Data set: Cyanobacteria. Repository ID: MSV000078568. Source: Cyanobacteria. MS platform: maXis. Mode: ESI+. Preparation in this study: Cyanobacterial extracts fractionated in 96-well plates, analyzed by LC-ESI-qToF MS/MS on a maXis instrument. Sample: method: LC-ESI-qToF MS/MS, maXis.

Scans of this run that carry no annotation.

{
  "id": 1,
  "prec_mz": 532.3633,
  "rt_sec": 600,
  "msms": {"532.357": 1.000,"530.533": 0.185,"529.387": 0.226,"528.128": 0.118,"521.859": 0.118,"517.316": 0.112,"498.314": 0.101,"497.328": 0.103,"465.196": 0.097,"451.210": 0.097,"399.258": 0.097,"396.923": 0.105,"395.227": 0.090,"334.806": 0.073,"314.744": 0.086,"314.247": 0.084,"289.790": 0.080,"254.147": 0.077,"236.056": 0.086,"235.127": 0.090,"216.911": 0.082,"158.967": 0.092}
}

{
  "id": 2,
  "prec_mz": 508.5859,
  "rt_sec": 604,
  "msms": {"508.580": 1.000,"506.570": 0.053,"499.358": 0.034,"492.530": 0.038,"485.846": 0.037,"451.003": 0.049,"437.400": 0.034,"431.294": 0.033,"397.233": 0.050,"373.215": 0.036,"352.804": 0.044,"346.836": 0.052,"329.233": 0.035,"320.288": 0.034,"311.297": 0.035,"284.301": 0.059,"271.316": 0.052,"270.312": 0.034,"254.147": 0.034,"225.884": 0.034,"156.166": 0.033,"145.071": 0.043}
}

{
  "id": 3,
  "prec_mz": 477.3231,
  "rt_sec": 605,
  "msms": {"477.317": 1.000,"475.318": 0.312,"308.889": 0.266,"270.973": 0.306,"256.300": 0.330,"226.956": 0.214,"137.060": 0.607}
}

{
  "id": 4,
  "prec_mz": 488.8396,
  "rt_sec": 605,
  "msms": {"488.837": 1.000,"487.312": 0.246,"486.511": 0.144,"486.342": 0.312,"471.809": 0.256,"424.804": 0.167,"424.209": 0.186,"321.257": 0.191,"320.865": 0.167,"284.905": 0.186,"266.949": 0.219,"262.171": 0.186,"185.098": 0.181,"133.103": 0.195}
}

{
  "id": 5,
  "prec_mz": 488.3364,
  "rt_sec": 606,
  "msms": {"488.331": 1.000,"486.489": 0.057,"486.360": 0.069,"486.312": 0.084,"485.325": 0.055,"447.035": 0.098,"437.234": 0.084,"416.274": 0.071,"289.154": 0.071,"222.962": 0.071,"211.149": 0.069}
}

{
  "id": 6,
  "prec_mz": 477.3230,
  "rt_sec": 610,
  "msms": {"477.320": 1.000,"475.509": 0.046,"475.399": 0.063,"475.322": 0.155,"475.087": 0.049,"474.792": 0.046,"474.468": 0.062,"474.360": 0.051,"450.982": 0.058,"417.741": 0.048,"413.281": 0.081,"399.206": 0.054,"390.108": 0.052,"365.184": 0.047,"335.230": 0.058,"256.297": 0.057,"242.283": 0.059,"226.947": 0.105,"184.892": 0.063,"171.066": 0.088,"153.055": 0.077,"137.054": 0.060}
}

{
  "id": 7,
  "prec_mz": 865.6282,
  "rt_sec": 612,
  "msms": {"865.620": 1.000,"863.565": 0.087,"818.672": 0.081,"661.785": 0.085,"660.787": 0.111,"637.412": 0.095,"620.327": 0.087,"525.812": 0.131,"521.162": 0.085,"479.357": 0.087,"463.850": 0.135,"456.842": 0.099,"409.158": 0.081,"320.863": 0.123,"311.122": 0.085,"302.141": 0.083,"252.875": 0.095,"244.133": 0.095,"242.924": 0.078,"226.952": 0.191,"158.963": 0.076,"119.084": 0.087}
}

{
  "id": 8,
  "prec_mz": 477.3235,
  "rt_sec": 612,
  "msms": {"475.392": 0.581,"475.329": 1.000,"475.287": 0.622,"475.079": 0.513,"474.294": 0.743,"448.302": 0.527,"447.809": 0.473,"444.312": 0.608,"417.509": 0.689,"405.759": 0.473,"361.324": 0.730,"360.324": 0.527,"347.786": 0.581,"341.207": 0.622,"340.997": 0.581,"338.254": 0.473,"290.218": 0.500,"268.858": 0.648,"226.943": 0.513,"171.061": 0.595,"144.145": 0.811,"132.049": 0.581}
}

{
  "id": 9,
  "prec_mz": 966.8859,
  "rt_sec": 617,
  "msms": {"640.772": 0.036,"497.293": 0.050,"496.576": 0.208,"496.302": 0.119,"495.695": 0.039,"495.656": 0.032,"495.569": 0.404,"495.301": 0.382,"494.567": 1.000,"493.717": 0.050,"492.555": 0.047,"472.912": 0.030,"441.342": 0.032,"430.907": 0.040,"423.066": 0.030,"378.973": 0.037,"362.920": 0.041,"294.939": 0.035,"268.841": 0.031,"258.903": 0.030,"226.952": 0.037,"177.037": 0.033}
}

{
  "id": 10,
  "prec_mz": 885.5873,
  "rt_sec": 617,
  "msms": {"885.582": 0.303,"883.626": 0.051,"881.867": 0.048,"497.312": 0.118,"496.566": 0.117,"496.303": 0.440,"495.569": 0.329,"495.298": 0.823,"494.565": 1.000,"494.225": 0.053,"494.057": 0.052,"492.559": 0.070,"466.525": 0.085,"442.882": 0.049,"430.917": 0.080,"414.271": 0.099,"413.266": 0.531,"411.473": 0.078,"410.472": 0.135,"362.921": 0.060,"253.101": 0.048,"226.953": 0.168}
}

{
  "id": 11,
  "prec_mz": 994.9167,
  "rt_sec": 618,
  "msms": {"994.903": 0.093,"839.836": 0.053,"729.321": 0.030,"704.858": 0.033,"687.596": 0.033,"669.168": 0.029,"575.836": 0.027,"527.583": 0.027,"524.831": 0.032,"524.603": 0.094,"523.599": 0.453,"522.699": 0.027,"522.596": 1.000,"519.573": 0.038,"335.215": 0.037,"320.862": 0.030,"288.920": 0.033,"243.958": 0.033,"241.011": 0.027,"226.949": 0.058,"217.128": 0.030,"158.969": 0.028}
}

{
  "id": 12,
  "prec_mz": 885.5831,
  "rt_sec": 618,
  "msms": {"793.676": 0.061,"613.707": 0.058,"517.225": 0.054,"496.302": 0.342,"495.567": 0.178,"495.295": 0.621,"494.565": 1.000,"470.340": 0.060,"430.911": 0.062,"416.972": 0.054,"413.266": 0.118,"410.469": 0.084,"379.919": 0.056,"366.885": 0.060,"362.925": 0.089,"355.057": 0.056,"301.139": 0.057,"252.895": 0.058,"226.952": 0.145,"214.902": 0.053,"205.113": 0.054,"158.963": 0.088}
}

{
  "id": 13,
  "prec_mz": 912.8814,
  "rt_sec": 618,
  "msms": {"909.441": 0.037,"909.301": 0.028,"665.835": 0.033,"646.842": 0.036,"526.368": 0.028,"525.613": 0.030,"524.598": 0.130,"523.599": 0.462,"522.596": 1.000,"520.630": 0.031,"520.586": 0.033,"498.900": 0.032,"489.872": 0.031,"488.890": 0.028,"430.915": 0.042,"420.801": 0.030,"393.306": 0.028,"371.171": 0.028,"297.134": 0.028,"260.171": 0.040,"259.168": 0.089,"226.950": 0.113}
}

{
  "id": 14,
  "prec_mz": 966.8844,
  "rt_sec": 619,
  "msms": {"938.597": 0.092,"852.684": 0.103,"677.405": 0.106,"639.382": 0.077,"634.394": 0.072,"495.565": 0.473,"495.298": 0.279,"494.565": 1.000,"491.530": 0.076,"490.405": 0.083,"443.854": 0.077,"443.259": 0.081,"443.049": 0.074,"422.874": 0.076,"418.367": 0.074,"413.258": 0.097,"405.277": 0.090,"350.258": 0.094,"259.172": 0.072,"230.176": 0.085,"183.148": 0.076,"158.967": 0.133}
}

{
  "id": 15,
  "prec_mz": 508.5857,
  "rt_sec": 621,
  "msms": {"508.579": 1.000,"506.558": 0.028,"503.111": 0.026,"471.104": 0.016,"466.326": 0.024,"440.151": 0.030,"372.204": 0.020,"361.318": 0.019,"360.324": 0.046,"354.286": 0.024,"336.262": 0.027,"330.180": 0.024,"325.811": 0.021,"306.894": 0.018,"284.331": 0.016,"284.299": 0.024,"270.322": 0.022,"256.300": 0.024,"226.949": 0.037,"175.956": 0.020}
}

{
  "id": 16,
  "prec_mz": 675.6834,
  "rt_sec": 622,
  "msms": {"673.511": 0.066,"673.434": 0.120,"641.902": 0.066,"593.421": 0.073,"579.429": 0.066,"389.232": 0.066,"340.347": 0.078,"339.344": 0.392,"338.344": 1.000,"334.844": 0.067,"321.316": 0.094,"304.305": 0.064,"266.845": 0.064,"251.240": 0.081,"247.158": 0.064,"226.953": 0.073,"166.158": 0.066,"140.114": 0.063,"137.130": 0.064,"121.102": 0.129,"114.090": 0.106,"90.976": 0.064}
}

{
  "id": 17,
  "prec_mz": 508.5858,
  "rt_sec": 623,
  "msms": {"508.581": 1.000,"506.563": 0.035,"506.530": 0.026,"506.346": 0.023,"502.924": 0.021,"492.553": 0.036,"483.139": 0.022,"480.448": 0.019,"439.160": 0.021,"430.935": 0.020,"404.209": 0.020,"307.890": 0.019,"306.892": 0.020,"285.793": 0.021,"285.312": 0.020,"282.278": 0.019,"257.257": 0.027,"256.300": 0.025,"256.266": 0.023,"252.874": 0.026,"240.909": 0.019,"182.895": 0.019}
}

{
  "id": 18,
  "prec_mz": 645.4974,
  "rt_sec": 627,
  "msms": {"645.492": 1.000,"643.500": 0.049,"642.931": 0.090,"642.409": 0.050,"641.564": 0.052,"608.149": 0.068,"581.630": 0.066,"576.381": 0.058,"520.522": 0.051,"510.854": 0.098,"442.869": 0.053,"442.798": 0.048,"426.159": 0.053,"403.247": 0.046,"360.362": 0.053,"308.176": 0.060,"307.904": 0.048,"306.894": 0.055,"294.931": 0.073,"242.931": 0.046,"226.950": 0.148,"123.935": 0.056}
}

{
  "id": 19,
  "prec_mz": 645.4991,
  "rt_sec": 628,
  "msms": {"643.491": 0.463,"579.386": 0.395,"578.370": 0.381,"570.700": 0.306,"561.687": 0.313,"462.346": 0.306,"445.890": 0.343,"442.876": 0.306,"430.907": 0.686,"430.273": 0.321,"389.232": 0.455,"363.945": 0.328,"362.923": 0.530,"360.335": 0.336,"309.894": 0.321,"301.179": 0.336,"300.979": 0.321,"267.176": 0.388,"263.128": 0.321,"262.909": 0.306,"226.950": 1.000,"158.969": 0.642}
}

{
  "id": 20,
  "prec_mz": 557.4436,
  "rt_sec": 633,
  "msms": {"557.437": 1.000,"555.828": 0.060,"555.389": 0.072,"554.868": 0.079,"554.573": 0.067,"554.358": 0.061,"550.026": 0.054,"538.876": 0.052,"517.764": 0.057,"515.453": 0.054,"489.300": 0.061,"405.165": 0.061,"389.055": 0.079,"362.926": 0.059,"349.663": 0.070,"330.129": 0.053,"317.249": 0.064,"288.791": 0.057,"271.859": 0.053,"243.949": 0.067,"217.944": 0.056,"135.053": 0.054}
}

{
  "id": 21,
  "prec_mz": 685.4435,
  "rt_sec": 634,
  "msms": {"685.437": 1.000,"683.452": 0.060,"682.548": 0.044,"630.680": 0.047,"546.936": 0.043,"522.578": 0.052,"516.357": 0.042,"498.891": 0.078,"416.184": 0.056,"379.275": 0.049,"375.301": 0.043,"362.925": 0.067,"352.897": 0.050,"348.904": 0.042,"299.189": 0.043,"294.946": 0.064,"227.943": 0.044,"226.950": 0.196,"226.869": 0.043,"193.928": 0.042,"175.955": 0.049,"158.965": 0.118}
}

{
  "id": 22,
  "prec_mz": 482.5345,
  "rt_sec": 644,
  "msms": {"482.531": 0.723,"480.664": 0.028,"480.552": 1.000,"479.372": 0.028,"477.039": 0.028,"474.564": 0.028,"464.696": 0.037,"441.291": 0.039,"355.006": 0.030,"317.179": 0.031,"292.815": 0.036,"284.161": 0.033,"278.948": 0.033,"258.283": 0.038,"254.283": 0.071,"242.283": 0.028,"229.271": 0.032,"228.266": 0.030,"215.785": 0.028,"149.130": 0.029,"142.162": 0.034,"106.954": 0.028}
}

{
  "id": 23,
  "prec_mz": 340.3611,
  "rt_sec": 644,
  "msms": {"340.358": 1.000,"338.346": 0.146,"338.236": 0.043,"321.322": 0.045,"319.858": 0.028,"298.901": 0.033,"298.135": 0.032,"254.249": 0.040,"145.144": 0.027,"122.111": 0.031,"121.117": 0.028,"113.093": 0.026,"96.135": 0.027}
}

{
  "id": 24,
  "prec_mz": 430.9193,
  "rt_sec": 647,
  "msms": {"429.317": 0.045,"428.362": 0.081,"393.299": 0.062,"320.858": 0.062,"319.138": 0.062,"318.879": 0.070,"311.290": 0.099,"227.956": 0.169,"226.951": 1.000,"215.033": 0.062,"184.897": 0.062,"182.900": 0.121,"158.963": 0.153,"137.131": 0.059}
}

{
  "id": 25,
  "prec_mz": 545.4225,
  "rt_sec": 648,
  "msms": {"545.416": 1.000,"543.397": 0.095,"543.330": 0.081,"542.408": 0.052,"481.259": 0.088,"421.275": 0.063,"388.843": 0.059,"380.175": 0.058,"377.336": 0.055,"347.174": 0.058,"293.132": 0.160,"289.123": 0.059,"244.132": 0.055,"226.951": 0.135,"199.097": 0.146,"166.051": 0.069,"159.965": 0.061,"158.962": 0.063,"107.971": 0.074}
}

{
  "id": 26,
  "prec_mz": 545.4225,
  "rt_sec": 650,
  "msms": {"545.419": 1.000,"543.708": 0.023,"543.508": 0.023,"543.468": 0.027,"543.381": 0.030,"543.280": 0.024,"542.833": 0.022,"542.337": 0.040,"511.323": 0.041,"510.860": 0.028,"484.186": 0.022,"480.990": 0.029,"479.232": 0.024,"406.341": 0.022,"320.861": 0.032,"308.883": 0.032,"307.158": 0.028,"305.138": 0.024,"250.112": 0.022,"226.958": 0.039,"158.962": 0.031,"122.052": 0.021}
}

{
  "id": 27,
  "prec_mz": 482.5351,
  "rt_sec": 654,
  "msms": {"482.531": 0.673,"480.551": 1.000,"442.297": 0.022,"441.297": 0.044,"256.299": 0.026,"254.285": 0.043}
}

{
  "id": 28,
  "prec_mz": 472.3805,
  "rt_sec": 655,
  "msms": {"472.378": 1.000,"470.480": 0.088,"469.558": 0.182,"469.513": 0.063,"469.380": 0.106,"437.767": 0.094,"404.910": 0.073,"352.805": 0.069,"332.830": 0.100,"265.958": 0.069,"226.948": 0.071,"200.954": 0.090,"175.953": 0.086,"174.113": 0.079,"172.116": 0.203,"154.060": 0.094,"135.002": 0.067,"132.982": 0.069,"116.052": 0.071,"90.984": 0.075}
}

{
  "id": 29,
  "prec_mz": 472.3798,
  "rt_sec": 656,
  "msms": {"472.377": 1.000,"469.541": 0.024,"469.404": 0.053,"469.327": 0.031,"468.797": 0.023,"468.539": 0.046,"467.535": 0.094,"466.539": 0.128,"462.325": 0.022,"460.743": 0.020,"441.286": 0.034,"440.377": 0.027,"431.311": 0.025,"418.885": 0.022,"406.449": 0.024,"405.964": 0.022,"268.851": 0.022,"265.966": 0.022,"226.949": 0.030,"202.132": 0.026,"172.116": 0.028,"134.060": 0.021}
}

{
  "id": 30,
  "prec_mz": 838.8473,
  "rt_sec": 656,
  "msms": {"836.548": 0.130,"702.863": 0.138,"669.159": 0.084,"635.876": 0.091,"567.865": 0.097,"567.377": 0.095,"566.896": 0.309,"558.852": 0.084,"498.907": 0.119,"481.321": 0.095,"463.889": 0.099,"460.261": 0.084,"453.018": 0.093,"430.913": 0.250,"421.247": 0.089,"362.923": 0.207,"353.096": 0.082,"288.201": 0.082,"255.088": 0.082,"227.959": 0.086,"226.953": 1.000,"158.963": 0.184}
}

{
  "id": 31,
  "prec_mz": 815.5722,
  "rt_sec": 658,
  "msms": {"815.563": 1.000,"813.578": 0.071,"813.326": 0.027,"812.594": 0.059,"812.520": 0.028,"757.566": 0.033,"755.644": 0.027,"611.416": 0.029,"589.760": 0.028,"540.889": 0.030,"494.566": 0.043,"430.920": 0.094,"394.788": 0.027,"362.927": 0.061,"361.235": 0.030,"308.878": 0.030,"307.184": 0.028,"298.917": 0.029,"226.951": 0.207,"175.958": 0.030,"160.988": 0.043,"158.963": 0.044}
}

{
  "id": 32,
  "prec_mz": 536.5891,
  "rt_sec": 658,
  "msms": {"534.589": 0.624,"534.329": 0.431,"533.888": 0.394,"533.828": 0.477,"533.537": 0.367,"533.378": 0.661,"519.514": 0.477,"494.536": 0.431,"473.371": 0.394,"453.783": 1.000,"451.497": 0.450,"441.295": 0.725,"398.363": 0.358,"309.214": 0.358,"284.294": 0.358,"270.318": 0.358,"260.937": 0.514,"233.911": 0.367,"227.127": 0.440,"188.982": 0.376,"170.190": 0.376,"121.119": 0.431}
}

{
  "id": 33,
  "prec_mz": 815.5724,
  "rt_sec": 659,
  "msms": {"815.567": 1.000,"813.578": 0.109,"541.915": 0.097,"515.692": 0.083,"513.389": 0.087,"498.910": 0.109,"491.331": 0.083,"474.931": 0.087,"456.892": 0.085,"399.218": 0.087,"385.178": 0.087,"369.287": 0.101,"369.252": 0.089,"362.921": 0.134,"351.787": 0.087,"341.221": 0.089,"319.124": 0.089,"315.235": 0.087,"302.095": 0.093,"300.133": 0.085,"226.952": 0.264,"155.962": 0.089}
}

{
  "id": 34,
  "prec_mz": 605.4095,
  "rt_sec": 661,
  "msms": {"605.403": 1.000,"603.409": 0.196,"602.514": 0.096,"602.452": 0.122,"578.849": 0.061,"513.931": 0.064,"472.907": 0.058,"438.503": 0.068,"433.260": 0.147,"404.914": 0.060,"400.902": 0.061,"400.818": 0.094,"379.929": 0.070,"352.817": 0.062,"338.327": 0.088,"336.845": 0.065,"308.232": 0.061,"284.294": 0.058,"279.123": 0.060,"226.949": 0.121,"207.073": 0.058,"165.054": 0.068}
}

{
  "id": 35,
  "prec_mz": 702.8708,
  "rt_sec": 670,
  "msms": {"700.483": 0.096,"699.481": 0.112,"621.106": 0.084,"596.309": 0.086,"592.853": 0.080,"566.898": 0.112,"528.325": 0.129,"498.902": 0.237,"431.920": 0.137,"430.912": 1.000,"362.924": 0.223,"294.939": 0.084,"291.885": 0.090,"243.936": 0.084,"227.962": 0.080,"226.982": 0.116,"226.949": 0.540,"225.932": 0.094,"209.115": 0.084,"158.963": 0.444,"109.028": 0.086,"92.988": 0.092}
}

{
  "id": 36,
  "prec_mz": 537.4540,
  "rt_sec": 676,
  "msms": {"537.448": 1.000,"534.491": 0.036,"534.178": 0.030,"520.547": 0.037,"499.286": 0.033,"492.553": 0.045,"486.245": 0.037,"430.905": 0.042,"336.933": 0.030,"310.297": 0.030,"286.311": 0.033,"285.342": 0.033,"285.301": 0.095,"284.292": 0.064,"282.287": 0.031,"279.199": 0.035,"273.318": 0.031,"270.316": 0.036,"268.297": 0.030,"254.286": 0.031,"240.264": 0.031,"195.097": 0.032}
}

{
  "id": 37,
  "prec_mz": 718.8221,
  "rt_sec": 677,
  "msms": {"718.813": 1.000,"716.801": 0.388,"716.678": 0.139,"716.541": 0.108,"715.551": 0.166,"651.874": 0.122,"634.874": 0.117,"620.381": 0.106,"583.873": 0.180,"515.882": 0.263,"498.904": 0.147,"494.555": 0.146,"491.287": 0.104,"447.901": 0.273,"430.911": 0.491,"379.915": 0.194,"362.927": 0.347,"311.925": 0.126,"243.948": 0.139,"226.952": 0.655,"158.964": 0.273,"130.166": 0.110}
}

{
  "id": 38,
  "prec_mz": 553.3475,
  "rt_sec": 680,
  "msms": {"551.512": 0.052,"550.609": 0.047,"516.272": 0.030,"499.835": 0.029,"499.289": 0.116,"498.283": 0.274,"497.280": 1.000,"484.943": 0.029,"441.305": 0.026,"441.219": 0.067,"420.887": 0.027,"385.157": 0.031,"374.450": 0.025,"352.995": 0.036,"344.291": 0.031,"319.156": 0.031,"311.294": 0.032,"291.103": 0.031,"226.956": 0.034,"222.155": 0.035,"216.925": 0.046,"166.161": 0.028}
}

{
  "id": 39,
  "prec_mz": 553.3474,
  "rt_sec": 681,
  "msms": {"551.628": 0.025,"551.503": 0.158,"551.357": 0.024,"550.632": 0.054,"550.584": 0.024,"515.292": 0.035,"500.279": 0.029,"499.285": 0.074,"498.284": 0.363,"497.278": 1.000,"464.532": 0.025,"456.315": 0.023,"442.225": 0.024,"441.218": 0.082,"420.886": 0.023,"417.237": 0.030,"352.899": 0.030,"311.315": 0.021,"258.299": 0.021}
}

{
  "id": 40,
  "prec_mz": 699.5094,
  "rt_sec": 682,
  "msms": {"699.500": 0.267,"697.560": 0.141,"597.404": 0.096,"498.899": 0.164,"431.914": 0.096,"430.916": 1.000,"416.282": 0.096,"362.930": 0.285,"362.758": 0.098,"357.222": 0.102,"348.165": 0.118,"309.044": 0.100,"295.087": 0.100,"294.943": 0.185,"282.278": 0.105,"271.108": 0.096,"246.152": 0.105,"227.956": 0.153,"226.952": 0.927,"219.130": 0.098,"163.092": 0.105,"158.964": 0.483}
}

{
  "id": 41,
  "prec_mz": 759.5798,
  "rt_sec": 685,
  "msms": {"759.569": 1.000,"757.565": 0.109,"711.446": 0.087,"691.495": 0.093,"647.444": 0.364,"645.253": 0.101,"619.766": 0.095,"522.585": 0.109,"496.125": 0.087,"488.877": 0.116,"404.236": 0.087,"403.246": 0.093,"374.338": 0.087,"363.231": 0.105,"361.212": 0.091,"320.220": 0.087,"303.227": 0.083,"274.144": 0.128,"246.139": 0.091,"227.946": 0.109,"226.951": 0.234,"89.061": 0.116}
}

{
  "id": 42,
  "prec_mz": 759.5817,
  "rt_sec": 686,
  "msms": {"759.572": 1.000,"757.811": 0.085,"757.563": 0.133,"669.823": 0.092,"667.260": 0.066,"648.448": 0.085,"647.459": 0.118,"605.159": 0.068,"604.449": 0.065,"575.336": 0.066,"492.365": 0.076,"457.332": 0.065,"423.788": 0.066,"403.255": 0.077,"370.214": 0.074,"352.802": 0.068,"320.872": 0.090,"280.145": 0.071,"268.962": 0.065,"226.952": 0.141,"223.075": 0.081,"216.926": 0.076}
}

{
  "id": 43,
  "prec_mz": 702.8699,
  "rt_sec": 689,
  "msms": {"700.526": 0.078,"635.418": 0.062,"566.889": 0.098,"557.745": 0.063,"533.217": 0.066,"498.904": 0.154,"494.560": 0.082,"480.914": 0.075,"452.521": 0.072,"447.901": 0.092,"430.915": 0.455,"362.930": 0.114,"355.155": 0.062,"300.996": 0.065,"276.869": 0.060,"227.960": 0.072,"226.951": 1.000,"197.078": 0.072,"158.962": 0.301,"135.073": 0.062,"109.103": 0.076,"93.090": 0.063}
}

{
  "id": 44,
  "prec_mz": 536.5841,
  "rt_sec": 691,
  "msms": {"536.579": 1.000,"534.562": 0.077,"534.321": 0.041,"533.839": 0.033,"533.792": 0.028,"533.376": 0.035,"533.331": 0.055,"533.268": 0.026,"526.300": 0.028,"493.553": 0.063,"492.541": 0.047,"489.806": 0.041,"471.793": 0.035,"471.407": 0.026,"466.324": 0.031,"404.929": 0.046,"363.155": 0.026,"301.067": 0.026,"284.292": 0.065,"242.304": 0.026,"226.952": 0.035,"158.964": 0.025}
}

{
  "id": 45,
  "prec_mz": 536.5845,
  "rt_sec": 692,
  "msms": {"536.579": 1.000,"534.565": 0.044,"534.487": 0.062,"534.429": 0.031,"533.835": 0.028,"533.457": 0.036,"533.374": 0.029,"524.211": 0.026,"520.572": 0.037,"520.540": 0.026,"509.106": 0.026,"492.552": 0.059,"470.803": 0.026,"453.781": 0.040,"452.441": 0.026,"330.846": 0.030,"285.309": 0.029,"284.329": 0.028,"284.293": 0.058,"231.740": 0.029,"226.951": 0.045,"142.941": 0.026}
}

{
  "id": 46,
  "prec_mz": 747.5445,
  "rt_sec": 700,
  "msms": {"747.535": 1.000,"744.576": 0.067,"743.570": 0.061,"711.373": 0.092,"710.374": 0.067,"709.377": 0.155,"661.441": 0.046,"590.451": 0.045,"586.410": 0.044,"495.559": 0.062,"494.565": 0.046,"446.882": 0.072,"430.914": 0.075,"398.291": 0.055,"379.915": 0.046,"362.925": 0.095,"302.985": 0.045,"294.938": 0.078,"292.269": 0.055,"226.950": 0.168,"158.965": 0.080,"135.011": 0.055}
}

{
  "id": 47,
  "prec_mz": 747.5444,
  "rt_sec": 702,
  "msms": {"747.539": 1.000,"745.708": 0.052,"745.566": 0.069,"744.817": 0.085,"744.602": 0.078,"743.291": 0.066,"709.383": 0.064,"693.355": 0.060,"566.872": 0.064,"545.349": 0.054,"494.562": 0.096,"449.262": 0.065,"447.903": 0.062,"446.884": 0.054,"444.915": 0.054,"430.911": 0.075,"362.914": 0.060,"320.853": 0.054,"307.230": 0.060,"275.163": 0.054,"226.950": 0.102,"158.958": 0.061}
}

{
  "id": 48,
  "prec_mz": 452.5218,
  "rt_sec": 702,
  "msms": {"452.519": 1.000,"449.346": 0.044,"446.196": 0.082,"413.261": 0.053,"370.830": 0.045,"339.099": 0.049,"320.857": 0.042,"283.264": 0.048,"242.301": 0.049,"229.843": 0.049,"226.951": 0.045,"187.028": 0.045,"182.018": 0.049,"158.974": 0.040}
}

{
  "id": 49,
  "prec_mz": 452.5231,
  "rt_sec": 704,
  "msms": {"452.517": 1.000,"450.457": 0.093,"450.281": 0.130,"449.279": 0.069,"425.009": 0.086,"373.176": 0.068,"336.853": 0.078,"286.985": 0.068,"259.018": 0.075,"226.950": 0.082,"216.926": 0.084,"200.192": 0.086,"190.982": 0.078,"132.097": 0.069,"104.988": 0.066,"103.949": 0.064,"51.987": 0.064}
}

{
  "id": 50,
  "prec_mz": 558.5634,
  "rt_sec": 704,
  "msms": {"558.558": 1.000,"556.546": 0.069,"556.331": 0.096,"555.843": 0.088,"555.584": 0.077,"553.364": 0.104,"479.357": 0.073,"448.133": 0.071,"431.934": 0.092,"429.307": 0.077,"420.876": 0.092,"390.340": 0.077,"352.894": 0.079,"330.838": 0.075,"294.938": 0.088,"284.915": 0.079,"275.953": 0.106,"237.112": 0.081,"218.921": 0.075,"212.008": 0.079,"158.964": 0.098,"143.164": 0.083}
}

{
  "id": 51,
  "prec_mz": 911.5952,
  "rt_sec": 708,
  "msms": {"911.591": 1.000,"798.526": 0.107,"797.517": 0.330,"796.512": 0.344,"781.495": 0.132,"753.451": 0.120,"475.309": 0.283,"447.273": 0.117,"432.282": 0.119,"431.275": 0.211,"387.251": 0.117,"387.201": 0.239,"363.206": 0.108,"362.930": 0.174,"343.176": 0.127,"315.143": 0.225,"299.147": 0.163,"286.141": 0.115,"271.116": 0.180,"255.122": 0.201,"226.952": 0.299,"198.081": 0.127}
}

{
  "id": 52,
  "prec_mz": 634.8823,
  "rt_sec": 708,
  "msms": {"633.158": 0.101,"598.501": 0.114,"566.952": 0.127,"566.879": 0.142,"509.009": 0.098,"499.939": 0.129,"498.898": 0.114,"482.572": 0.098,"477.409": 0.103,"431.921": 0.190,"430.919": 0.495,"393.340": 0.094,"363.934": 0.179,"362.929": 0.615,"324.291": 0.103,"319.207": 0.096,"294.946": 0.158,"227.958": 0.120,"226.952": 1.000,"213.185": 0.107,"158.964": 0.289,"149.064": 0.129}
}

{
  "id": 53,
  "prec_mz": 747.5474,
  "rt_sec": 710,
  "msms": {"747.540": 1.000,"745.836": 0.075,"745.583": 0.131,"745.071": 0.103,"744.836": 0.095,"743.767": 0.078,"743.724": 0.081,"635.467": 0.073,"519.353": 0.070,"516.825": 0.073,"515.890": 0.078,"419.281": 0.066,"402.263": 0.070,"392.282": 0.069,"313.229": 0.064,"302.190": 0.081,"254.294": 0.067,"234.945": 0.067,"226.954": 0.234,"200.954": 0.066,"158.966": 0.131,"120.992": 0.073}
}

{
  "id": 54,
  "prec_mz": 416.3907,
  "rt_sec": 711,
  "msms": {"416.385": 1.000,"414.396": 0.051,"414.290": 0.047,"413.281": 0.045,"402.266": 0.051,"371.069": 0.056,"349.187": 0.056,"128.106": 0.063}
}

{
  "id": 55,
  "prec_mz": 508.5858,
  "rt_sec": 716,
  "msms": {"508.581": 1.000,"506.563": 0.032,"505.410": 0.034,"498.402": 0.033,"492.481": 0.027,"479.191": 0.031,"439.934": 0.027,"412.813": 0.027,"408.392": 0.028,"339.349": 0.028,"312.341": 0.034,"271.314": 0.026,"270.318": 0.045,"268.296": 0.027,"256.301": 0.058,"256.271": 0.031,"250.152": 0.029,"242.279": 0.032,"163.893": 0.027,"158.962": 0.029,"123.983": 0.027,"95.086": 0.029}
}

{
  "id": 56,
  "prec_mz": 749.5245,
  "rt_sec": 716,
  "msms": {"749.515": 1.000,"747.840": 0.224,"747.541": 0.245,"747.340": 0.081,"746.847": 0.215,"712.382": 0.134,"711.378": 0.227,"710.381": 0.209,"709.376": 0.346,"496.296": 0.090,"495.576": 0.102,"495.290": 0.517,"494.569": 0.085,"430.915": 0.119,"371.263": 0.075,"311.264": 0.192,"249.155": 0.079,"226.953": 0.169,"219.224": 0.081,"183.064": 0.076,"115.018": 0.084,"110.105": 0.087}
}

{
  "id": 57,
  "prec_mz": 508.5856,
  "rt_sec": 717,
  "msms": {"508.581": 1.000,"506.810": 0.037,"506.566": 0.088,"505.535": 0.049,"505.461": 0.032,"505.417": 0.033,"505.308": 0.073,"501.474": 0.033,"489.499": 0.033,"489.433": 0.031,"475.288": 0.036,"471.101": 0.033,"462.278": 0.035,"446.871": 0.031,"376.985": 0.034,"371.161": 0.031,"347.972": 0.034,"282.311": 0.033,"271.308": 0.036,"270.315": 0.030,"252.877": 0.034,"116.048": 0.033}
}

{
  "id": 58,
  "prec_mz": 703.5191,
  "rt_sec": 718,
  "msms": {"703.515": 1.000,"701.564": 0.051,"701.504": 0.047,"634.884": 0.070,"603.227": 0.034,"591.386": 0.120,"567.899": 0.042,"566.891": 0.125,"498.901": 0.202,"494.563": 0.104,"479.264": 0.055,"432.919": 0.048,"431.919": 0.050,"430.915": 0.849,"363.988": 0.034,"362.928": 0.404,"345.168": 0.050,"294.946": 0.090,"226.952": 0.530,"216.956": 0.035,"197.073": 0.038,"158.965": 0.094}
}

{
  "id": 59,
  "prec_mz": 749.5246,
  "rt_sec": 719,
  "msms": {"747.891": 0.100,"747.841": 0.178,"747.613": 0.075,"747.500": 0.144,"746.841": 0.169,"728.813": 0.062,"712.381": 0.194,"711.384": 0.739,"710.384": 0.535,"709.382": 1.000,"694.350": 0.100,"653.305": 0.060,"579.526": 0.057,"437.288": 0.062,"414.786": 0.073,"295.949": 0.065,"294.938": 0.077,"251.092": 0.081,"226.953": 0.151,"200.956": 0.087,"169.050": 0.056,"158.965": 0.056}
}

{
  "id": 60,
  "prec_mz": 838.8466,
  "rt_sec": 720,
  "msms": {"838.850": 0.131,"836.530": 0.093,"834.448": 0.087,"770.847": 0.085,"703.867": 0.218,"703.512": 0.095,"702.857": 0.380,"634.875": 0.197,"592.379": 0.108,"587.469": 0.189,"567.895": 0.168,"566.894": 0.239,"498.907": 0.191,"430.948": 0.095,"430.911": 0.166,"413.266": 0.091,"362.923": 0.292,"294.937": 0.137,"291.193": 0.137,"227.953": 0.102,"226.953": 1.000,"158.964": 0.353}
}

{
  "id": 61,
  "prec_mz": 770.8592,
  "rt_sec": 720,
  "msms": {"770.849": 0.079,"768.586": 0.085,"704.527": 0.088,"703.520": 0.082,"634.881": 0.152,"566.888": 0.200,"551.372": 0.075,"498.900": 0.349,"473.075": 0.087,"432.937": 0.075,"430.913": 0.407,"403.243": 0.079,"362.918": 0.147,"346.855": 0.074,"317.221": 0.077,"294.943": 0.155,"285.107": 0.070,"276.939": 0.074,"273.259": 0.074,"227.951": 0.101,"226.952": 1.000,"158.962": 0.188}
}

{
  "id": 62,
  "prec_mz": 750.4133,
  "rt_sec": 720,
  "msms": {"748.515": 0.044,"747.848": 0.049,"747.509": 0.120,"746.853": 0.074,"713.382": 0.035,"712.383": 0.197,"711.382": 0.585,"710.380": 0.517,"709.380": 1.000,"695.340": 0.042,"694.343": 0.061,"693.345": 0.102,"653.318": 0.053,"576.530": 0.069,"521.221": 0.037,"495.569": 0.039,"494.565": 0.113,"269.105": 0.040,"233.099": 0.044,"226.951": 0.125,"205.083": 0.060,"158.964": 0.053}
}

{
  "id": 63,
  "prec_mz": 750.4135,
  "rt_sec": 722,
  "msms": {"750.408": 0.039,"748.851": 0.026,"748.567": 0.047,"748.515": 0.040,"747.856": 0.021,"747.841": 0.029,"747.512": 0.066,"746.846": 0.033,"713.385": 0.054,"712.380": 0.207,"711.379": 0.606,"710.383": 0.489,"709.380": 1.000,"694.336": 0.025,"693.350": 0.024,"498.910": 0.023,"494.557": 0.021,"362.921": 0.031,"226.951": 0.051,"205.110": 0.020,"158.964": 0.034}
}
